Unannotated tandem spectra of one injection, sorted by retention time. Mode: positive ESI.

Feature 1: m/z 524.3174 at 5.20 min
over 60%: [357.184; 381.263]
25 to 60%: [203.017; 211.125]
5 to 25%: [87.026; 171.136; 187.048; 201.007; 245.035; 263.106; 265.147; 312.285; 319.148; 329.126; 368.252; 373.234; 409.175; 459.260]

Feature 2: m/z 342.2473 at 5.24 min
over 60%: [159.067; 162.055; 172.077; 324.227]
25 to 60%: [85.034; 105.032; 145.012; 172.995; 173.079; 181.034; 184.074; 186.103; 188.070; 192.991; 198.098; 200.068; 216.101; 230.117]

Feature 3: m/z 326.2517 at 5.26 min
over 60%: [326.249]
25 to 60%: [172.075; 324.232]
5 to 25%: [159.067; 160.073; 173.080; 184.077; 185.083; 186.090; 198.091; 199.097]
up to 5%: [168.080; 182.094; 183.068; 200.108; 210.089; 212.103; 224.103]

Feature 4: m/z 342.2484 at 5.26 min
over 60%: [159.067; 172.075]
25 to 60%: [158.058; 173.078; 175.062; 176.069; 186.095; 200.106; 244.135; 324.228]
5 to 25%: [120.048; 144.054; 162.053; 163.057; 184.074; 188.078; 202.084; 238.110]

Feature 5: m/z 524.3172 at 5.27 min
over 60%: [211.127; 357.185; 381.262]
25 to 60%: [153.125; 263.044; 287.110]
5 to 25%: [135.109; 165.098; 171.138; 183.150; 187.052; 207.061; 212.146; 349.147; 365.163; 382.265; 383.176; 383.275]

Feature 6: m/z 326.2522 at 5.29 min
over 60%: [326.248]
25 to 60%: [172.075; 324.230]
5 to 25%: [159.067; 173.081; 184.074; 185.082; 198.091]
up to 5%: [160.073; 174.081; 183.066; 186.085; 190.033; 196.070; 199.094; 210.088; 212.099; 214.121]

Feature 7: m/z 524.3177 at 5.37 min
over 60%: [211.130; 357.186; 381.263]
25 to 60%: [153.126; 171.140]
5 to 25%: [85.027; 98.975; 135.114; 185.015; 209.089; 227.092; 263.040; 263.118; 269.106; 313.133; 358.186; 397.227; 409.176]

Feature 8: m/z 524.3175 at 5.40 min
over 60%: [211.132; 381.262]
25 to 60%: [85.028; 357.184]
5 to 25%: [71.050; 153.126; 169.046; 171.136; 172.141; 185.078; 203.027; 209.093; 212.136; 263.113; 305.143; 323.135; 331.147; 397.214]

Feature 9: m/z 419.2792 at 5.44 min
over 60%: [419.276]
5 to 25%: [151.006; 172.953; 229.137; 235.178; 239.183; 248.037; 268.165; 270.141; 289.006; 293.124; 295.179]
up to 5%: [174.962; 191.965; 227.068; 259.161; 297.264; 399.223]

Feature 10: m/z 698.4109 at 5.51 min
over 60%: [315.106]
25 to 60%: [333.110; 409.289; 555.361]
5 to 25%: [85.028; 136.990; 147.061; 166.995; 169.051; 203.023; 211.126; 229.070; 249.022; 257.113; 347.039; 409.169; 503.237; 529.241]

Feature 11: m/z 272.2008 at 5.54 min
over 60%: [272.199]
25 to 60%: [159.067]
5 to 25%: [160.068; 168.084; 172.072; 173.079; 176.073; 183.072; 184.074; 185.083; 186.068; 187.000; 201.079; 270.184]
up to 5%: [145.059; 200.068; 214.119; 242.150]

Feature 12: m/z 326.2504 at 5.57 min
over 60%: [159.068; 172.069; 184.075]
25 to 60%: [185.082; 190.032]
5 to 25%: [107.080; 111.067; 124.125; 146.029; 160.075; 170.082; 173.083; 186.091; 207.080; 209.084; 221.105; 227.097; 245.101]

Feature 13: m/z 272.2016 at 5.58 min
over 60%: [272.199]
25 to 60%: [270.182]
5 to 25%: [158.066; 159.067; 172.073; 175.067; 184.073; 185.077; 186.059; 188.073; 192.063; 198.094; 214.122]
up to 5%: [147.084; 160.067; 173.082; 203.782; 261.166]

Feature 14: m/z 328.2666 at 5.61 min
over 60%: [328.265]
25 to 60%: [326.249]
5 to 25%: [159.067; 172.072; 184.075; 185.082; 186.087]
up to 5%: [144.051; 145.043; 158.057; 163.057; 170.057; 198.089; 213.059; 219.081; 223.071; 227.097; 255.114]

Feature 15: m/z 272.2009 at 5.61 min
over 60%: [272.199]
25 to 60%: [159.068; 184.075; 270.182]
5 to 25%: [118.059; 146.060; 147.069; 160.073; 167.069; 168.076; 170.057; 172.079; 175.060; 178.079; 185.083; 186.094; 196.076; 260.157]

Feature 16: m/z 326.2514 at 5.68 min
over 60%: [326.248]
5 to 25%: [159.069; 172.076; 184.077; 185.080; 186.092]
up to 5%: [71.050; 120.048; 146.025; 173.012; 198.092; 203.091; 213.079; 235.103; 242.140; 245.102; 253.121; 271.121]

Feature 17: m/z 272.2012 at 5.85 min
over 60%: [272.200]
25 to 60%: [159.066; 184.076; 270.185]
5 to 25%: [93.067; 172.075; 173.076; 175.060; 185.083; 186.054; 190.819; 214.118]
up to 5%: [147.092; 148.875; 160.067; 173.868; 212.109; 227.100]

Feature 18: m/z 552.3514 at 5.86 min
over 60%: [409.291]
25 to 60%: [153.126; 171.130; 211.131; 229.153; 239.156; 270.184; 357.183; 385.210]
5 to 25%: [169.036; 175.072; 187.061; 200.998; 212.127; 254.920; 258.034; 263.044; 340.323]

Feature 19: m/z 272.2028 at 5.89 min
over 60%: [272.201]
25 to 60%: [159.066; 184.075; 270.185]
5 to 25%: [69.071; 146.058; 160.069; 168.076; 172.073; 173.079; 185.081; 186.086; 196.076; 245.064; 254.188]
up to 5%: [188.064; 210.089]

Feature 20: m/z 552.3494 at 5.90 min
over 60%: [357.191; 409.289]
25 to 60%: [153.127; 163.148; 211.129; 229.137; 305.126; 385.223]
5 to 25%: [171.136; 199.166; 234.963; 239.164; 265.157; 270.191; 273.134; 281.130; 365.224; 391.164]

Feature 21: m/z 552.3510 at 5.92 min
over 60%: [357.192; 409.291]
25 to 60%: [199.167; 211.129; 385.220]
5 to 25%: [85.028; 153.125; 181.156; 187.052; 207.006; 212.151; 239.155; 245.017; 263.035; 273.136; 305.229; 331.142; 491.963]

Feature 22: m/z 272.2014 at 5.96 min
over 60%: [184.075; 270.182]
25 to 60%: [159.067; 172.071; 185.083]
5 to 25%: [103.075; 146.060; 160.075; 173.087; 175.067; 186.094; 187.095; 190.080; 216.072; 228.135]

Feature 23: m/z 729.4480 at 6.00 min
over 60%: [315.104; 437.315; 583.379]
25 to 60%: [239.173; 316.107; 334.110; 438.322]
5 to 25%: [155.074; 169.052; 232.886; 249.132; 307.107; 308.287; 333.119; 385.230; 531.282; 532.291; 534.684]

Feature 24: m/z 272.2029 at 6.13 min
over 60%: [272.201]
25 to 60%: [159.067; 160.069; 172.076; 185.082; 270.188]
5 to 25%: [146.073; 150.869; 168.084; 173.079; 184.076; 186.078; 188.073; 198.094; 256.061; 258.177; 259.120; 259.196]

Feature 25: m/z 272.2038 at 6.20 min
over 60%: [159.066; 270.186]
25 to 60%: [160.073; 172.074; 175.057; 184.073; 185.078; 186.088; 258.183; 259.184]
5 to 25%: [142.080; 146.058; 158.065; 173.082; 188.068; 200.104; 244.167; 270.274]

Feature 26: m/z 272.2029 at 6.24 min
over 60%: [272.200]
25 to 60%: [159.068; 184.076; 270.185]
5 to 25%: [130.060; 160.075; 172.075; 175.060; 185.084; 186.066; 188.064; 188.904; 198.119; 216.100; 224.988; 228.096; 270.277]
up to 5%: [169.085]

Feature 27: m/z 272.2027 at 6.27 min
over 60%: [272.201]
25 to 60%: [270.185]
5 to 25%: [159.069; 160.070; 168.080; 172.076; 173.112; 174.053; 175.061; 183.089; 184.076; 185.082; 186.084; 237.147]
up to 5%: [116.045; 148.871; 169.085; 188.073]

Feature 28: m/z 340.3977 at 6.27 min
over 60%: [240.229]
25 to 60%: [175.063; 200.068; 280.037; 297.154; 313.097; 323.238; 324.362; 337.194]
5 to 25%: [212.123]

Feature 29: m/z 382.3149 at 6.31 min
over 60%: [172.073]
25 to 60%: [159.077; 184.074; 186.094; 214.259; 242.160; 256.174; 270.142; 285.202; 289.003; 298.232; 380.274]

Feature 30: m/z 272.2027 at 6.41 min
over 60%: [272.199]
25 to 60%: [185.085; 270.183]
5 to 25%: [146.065; 159.065; 160.043; 172.074; 175.072; 184.076; 186.056; 188.073; 194.082]
up to 5%: [161.044; 168.092; 169.081; 192.819; 200.104; 227.077]

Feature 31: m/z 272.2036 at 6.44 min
over 60%: [272.203]
25 to 60%: [159.066; 172.076; 184.075; 270.179]
5 to 25%: [121.097; 147.069; 173.076; 175.061; 185.076; 188.064; 198.117; 202.092; 207.896; 270.315]
up to 5%: [186.094; 191.895]

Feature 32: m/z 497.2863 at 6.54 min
over 60%: [441.212]
25 to 60%: [237.225; 287.217; 296.165; 385.161; 442.217]
5 to 25%: [123.076; 149.132; 161.133; 273.230; 345.756; 407.299; 439.264; 453.268; 474.907; 480.451; 482.395; 495.328]

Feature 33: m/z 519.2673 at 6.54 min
over 60%: [519.261]
5 to 25%: [147.115; 186.050; 214.146; 251.050; 252.048; 307.092; 363.173; 364.177; 365.177; 420.239; 464.065; 503.323; 505.298]
up to 5%: [185.139; 308.097; 309.122; 319.341]

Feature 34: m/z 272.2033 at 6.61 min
over 60%: [270.184; 272.201]
25 to 60%: [159.069; 172.078; 184.074]
5 to 25%: [119.086; 130.038; 158.065; 168.075; 175.071; 176.136; 185.082; 186.057; 187.095; 188.064; 202.083; 212.052; 212.117]

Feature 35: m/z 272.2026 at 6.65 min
over 60%: [272.201]
25 to 60%: [172.076; 270.187]
5 to 25%: [105.071; 144.100; 146.058; 158.049; 159.065; 160.069; 173.079; 175.066; 184.077; 185.085; 187.087; 188.064]
up to 5%: [174.053; 176.060; 183.063]

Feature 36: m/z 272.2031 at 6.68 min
over 60%: [272.200]
25 to 60%: [159.069; 172.075; 185.082; 270.188]
5 to 25%: [146.867; 160.070; 168.078; 171.097; 173.137; 175.059; 176.068; 184.077; 186.068; 212.108]
up to 5%: [147.861; 164.884; 188.068]

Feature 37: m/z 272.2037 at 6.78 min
over 60%: [272.201]
25 to 60%: [184.074]
5 to 25%: [159.068; 160.075; 161.076; 168.080; 172.075; 175.060; 182.021; 185.084; 187.086; 200.115; 270.181]
up to 5%: [150.873; 176.153; 178.981; 182.839; 241.188]

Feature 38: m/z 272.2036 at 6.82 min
over 60%: [159.069; 172.075; 270.186]
25 to 60%: [184.074; 185.082; 186.088]
5 to 25%: [130.067; 147.068; 160.070; 168.083; 169.086; 173.087; 188.076; 205.011; 206.813; 214.127; 230.935; 270.298]

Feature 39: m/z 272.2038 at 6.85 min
over 60%: [159.067; 184.075; 270.183; 272.201]
25 to 60%: [185.082]
5 to 25%: [132.037; 146.867; 160.075; 168.081; 172.076; 175.061; 186.089; 187.095; 188.073; 194.064; 198.089; 199.086; 245.114]

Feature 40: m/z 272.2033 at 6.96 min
over 60%: [159.068; 184.074; 270.183]
25 to 60%: [160.073; 175.063; 185.080]
5 to 25%: [132.045; 133.050; 146.875; 158.057; 168.081; 172.074; 173.085; 174.069; 186.085; 188.064; 214.118; 226.165]

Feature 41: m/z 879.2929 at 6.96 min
over 60%: [471.104; 473.100]
25 to 60%: [172.117; 472.108]
5 to 25%: [116.054; 128.142; 173.118; 286.038; 288.030; 474.101]
up to 5%: [118.054; 129.146; 287.034; 354.415; 355.291; 400.217; 475.094; 492.302]

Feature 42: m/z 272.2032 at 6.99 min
over 60%: [172.079; 184.075; 270.184]
25 to 60%: [159.061; 168.081; 185.081]
5 to 25%: [120.041; 140.043; 145.051; 147.076; 167.069; 173.100; 175.044; 176.060; 186.090; 202.074; 256.123; 258.136]

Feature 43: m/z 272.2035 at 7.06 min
over 60%: [272.200]
25 to 60%: [159.066; 184.078; 270.187]
5 to 25%: [129.052; 168.080; 172.077; 175.060; 185.080; 186.086; 187.083]
up to 5%: [94.066; 104.054; 162.065; 173.079; 177.051; 191.180; 200.113]

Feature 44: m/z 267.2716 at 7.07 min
over 60%: [184.073]
5 to 25%: [98.981; 109.107; 168.084; 172.082; 183.072; 185.084; 186.094; 198.098; 222.851; 225.131; 252.139]

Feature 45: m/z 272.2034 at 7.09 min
over 60%: [159.066; 270.186]
25 to 60%: [172.072; 184.075; 185.084]
5 to 25%: [145.051; 146.056; 148.875; 168.082; 173.080; 175.063; 186.084; 188.070; 189.073; 194.038; 200.068; 201.106; 229.128]

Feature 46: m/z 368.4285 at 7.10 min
over 60%: [368.424]
5 to 25%: [268.270]
up to 5%: [81.067; 91.025; 121.070; 123.119; 138.059; 201.160; 240.239; 256.225; 265.199; 308.277; 338.131; 366.708]

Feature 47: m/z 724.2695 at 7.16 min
over 60%: [683.232]
25 to 60%: [684.234; 685.229]
5 to 25%: [226.952; 260.164; 331.050; 359.044; 399.080; 415.101; 417.107; 433.124; 627.179; 667.198; 668.200; 669.189; 686.233]
up to 5%: [377.056; 628.174]

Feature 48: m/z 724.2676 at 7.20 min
over 60%: [683.232]
25 to 60%: [684.246; 685.227]
5 to 25%: [286.170; 333.037; 415.113; 416.119; 667.199; 668.197; 669.201; 686.232; 721.355]
up to 5%: [279.111; 359.044; 399.069; 493.150; 495.077; 722.351]

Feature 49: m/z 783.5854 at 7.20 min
over 60%: [393.296]
25 to 60%: [413.263]
5 to 25%: [301.140; 394.296; 414.269]
up to 5%: [395.296]

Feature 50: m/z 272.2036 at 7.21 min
over 60%: [159.066; 184.076; 270.186]
25 to 60%: [172.071; 185.085]
5 to 25%: [120.040; 132.052; 146.065; 150.865; 156.076; 161.068; 173.091; 186.089; 187.063; 202.092; 214.164; 216.109; 224.061]

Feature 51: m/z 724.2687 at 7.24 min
over 60%: [683.230; 685.226]
25 to 60%: [684.233]
5 to 25%: [228.950; 260.168; 271.200; 279.117; 288.197; 388.093; 399.082; 415.117; 433.105; 549.205; 667.194; 668.199; 669.207; 686.227; 721.366]

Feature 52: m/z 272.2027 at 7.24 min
over 60%: [184.075; 270.185]
25 to 60%: [159.066; 172.076; 185.082]
5 to 25%: [95.089; 160.073; 168.084; 173.079; 174.052; 175.063; 186.085; 188.071; 200.094; 242.139]
up to 5%: [147.873; 188.134; 190.097]

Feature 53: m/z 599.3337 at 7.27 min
over 60%: [260.163; 599.325]
5 to 25%: [261.167]
up to 5%: [137.131; 147.060; 262.180; 299.365; 478.580]

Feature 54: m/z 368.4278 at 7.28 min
over 60%: [77.038; 153.096; 185.147; 212.154; 214.155; 286.957; 325.325]
25 to 60%: [365.393]

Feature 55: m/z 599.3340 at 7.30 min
over 60%: [260.163]
5 to 25%: [86.101; 158.964; 174.052; 175.054; 177.118; 197.067; 217.075; 261.171; 288.192; 289.132; 307.292; 312.203; 341.337; 380.956; 487.434; 572.455; 597.419]

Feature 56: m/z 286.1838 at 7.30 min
over 60%: [175.061; 186.055]
25 to 60%: [146.058; 188.071]
5 to 25%: [106.073; 147.068; 158.060; 170.089; 174.056; 176.063; 177.076; 187.056; 189.077; 201.096; 202.086; 212.087; 228.125; 284.197]

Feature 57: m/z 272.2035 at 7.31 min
over 60%: [272.201]
25 to 60%: [159.067; 184.071; 270.182]
5 to 25%: [156.076; 168.077; 172.080; 175.063; 176.068; 185.085; 188.073; 224.061]
up to 5%: [118.065; 130.060; 148.953; 158.081; 160.072; 214.118]

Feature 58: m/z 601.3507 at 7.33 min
over 60%: [260.165; 599.328]
5 to 25%: [97.101; 123.105; 125.143; 253.041; 261.166; 266.175; 268.165; 273.125; 289.178; 293.211; 312.195; 375.207; 396.160; 439.372; 445.970; 598.390]

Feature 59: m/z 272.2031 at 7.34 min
over 60%: [184.074; 270.185]
25 to 60%: [159.067]
5 to 25%: [130.064; 131.065; 146.058; 156.084; 160.075; 167.069; 168.071; 172.079; 174.056; 175.067; 176.060; 184.929; 187.890; 198.094; 199.103]

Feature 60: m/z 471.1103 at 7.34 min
over 60%: [172.118; 469.378]
25 to 60%: [116.051]
5 to 25%: [128.144; 148.083; 173.118; 174.112; 198.071; 203.163; 286.031; 322.241; 348.310; 371.340; 427.301; 428.278; 429.313; 453.350; 471.112]

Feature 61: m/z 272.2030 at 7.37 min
over 60%: [272.202]
25 to 60%: [159.065; 172.076; 184.076; 185.079; 270.185]
5 to 25%: [123.955; 136.111; 147.068; 158.057; 160.068; 168.086; 175.060; 187.121; 200.104; 206.044; 214.136; 257.920]

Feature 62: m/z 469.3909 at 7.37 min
over 60%: [172.116]
5 to 25%: [83.088; 213.112; 217.000; 260.167; 268.025; 270.246; 271.234; 286.030; 329.247; 409.256; 426.283; 427.350; 429.315; 439.345; 440.401; 453.363; 467.422]

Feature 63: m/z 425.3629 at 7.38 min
over 60%: [120.047; 341.255; 350.955; 383.299; 387.315]
25 to 60%: [409.372; 423.286]

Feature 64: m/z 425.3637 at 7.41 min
over 60%: [423.323]
5 to 25%: [354.250; 391.264; 407.291; 408.300]
up to 5%: [135.109; 141.010; 175.063; 187.017; 262.961; 351.218; 387.090; 387.353; 392.261; 393.277]

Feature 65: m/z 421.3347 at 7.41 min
over 60%: [407.296]
25 to 60%: [135.116; 149.023; 172.074; 177.152; 365.247; 366.284; 418.389; 419.322]
5 to 25%: [256.163; 275.267; 321.132; 341.302; 371.364; 391.245]

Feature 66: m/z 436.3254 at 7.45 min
over 60%: [436.321]
5 to 25%: [381.256; 433.394]
up to 5%: [135.124; 212.146; 231.033; 265.199; 298.342; 366.102; 375.355; 379.255; 380.247; 423.289; 434.363]

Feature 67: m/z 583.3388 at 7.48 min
over 60%: [485.873; 497.275; 507.277; 539.328]
25 to 60%: [138.119; 186.085; 271.189; 273.188; 282.280; 304.182; 331.169; 423.406; 467.394; 529.215; 540.336; 576.366; 579.507; 581.489]

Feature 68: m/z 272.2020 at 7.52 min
over 60%: [272.201]
25 to 60%: [159.065; 172.080]
5 to 25%: [147.068; 158.057; 160.062; 161.044; 175.059; 183.062; 184.077; 185.081; 186.079; 197.049; 198.088; 207.069; 270.182]
up to 5%: [145.096; 173.086]

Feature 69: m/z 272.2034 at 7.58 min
over 60%: [272.200]
25 to 60%: [172.076; 184.075; 270.187]
5 to 25%: [158.057; 159.065; 160.075; 168.084; 173.078; 175.055; 176.060; 176.145; 185.087; 188.056; 198.089; 200.107; 225.074; 254.188]

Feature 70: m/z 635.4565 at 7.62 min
over 60%: [635.451]
5 to 25%: [102.126; 108.084; 122.103; 260.157; 320.276; 329.224; 379.168; 382.289; 509.314; 561.378; 606.577]
up to 5%: [246.143; 255.225; 633.549]

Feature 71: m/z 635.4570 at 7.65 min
over 60%: [635.448]
5 to 25%: [145.119; 165.146; 183.097; 197.121; 215.136; 240.139; 309.317; 363.233; 509.317; 633.424]
up to 5%: [258.166; 260.167; 281.253; 311.350; 416.366; 416.860; 431.246]

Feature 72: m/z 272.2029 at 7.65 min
over 60%: [172.073; 184.077; 270.183]
25 to 60%: [159.074; 160.069; 185.088; 186.087]
5 to 25%: [114.001; 146.050; 147.076; 170.056; 188.064; 198.087; 199.131; 200.099; 213.065; 228.144; 244.176]

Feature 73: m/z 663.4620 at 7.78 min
over 60%: [495.266; 551.326]
25 to 60%: [383.142; 439.199]
5 to 25%: [251.043; 327.078; 384.128; 440.201; 496.266; 552.332; 607.390; 608.386]
up to 5%: [307.113; 328.126; 411.232; 497.324; 553.221; 661.479]

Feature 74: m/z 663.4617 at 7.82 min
over 60%: [495.266; 551.328]
25 to 60%: [383.142; 439.206; 496.268; 607.388]
5 to 25%: [307.111; 327.078; 384.147; 440.213; 497.272; 552.336; 553.339; 608.402]
up to 5%: [147.116; 363.164; 439.040; 441.210]

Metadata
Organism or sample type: Pseudomonas aeruginosa
Instrument: microTOF LC
Preparation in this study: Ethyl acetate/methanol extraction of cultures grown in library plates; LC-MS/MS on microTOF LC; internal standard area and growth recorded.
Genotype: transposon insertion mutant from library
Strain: PA14
Extract: ethyl acetate/methanol
Project: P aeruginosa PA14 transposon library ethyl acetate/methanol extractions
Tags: proteomics
Accession: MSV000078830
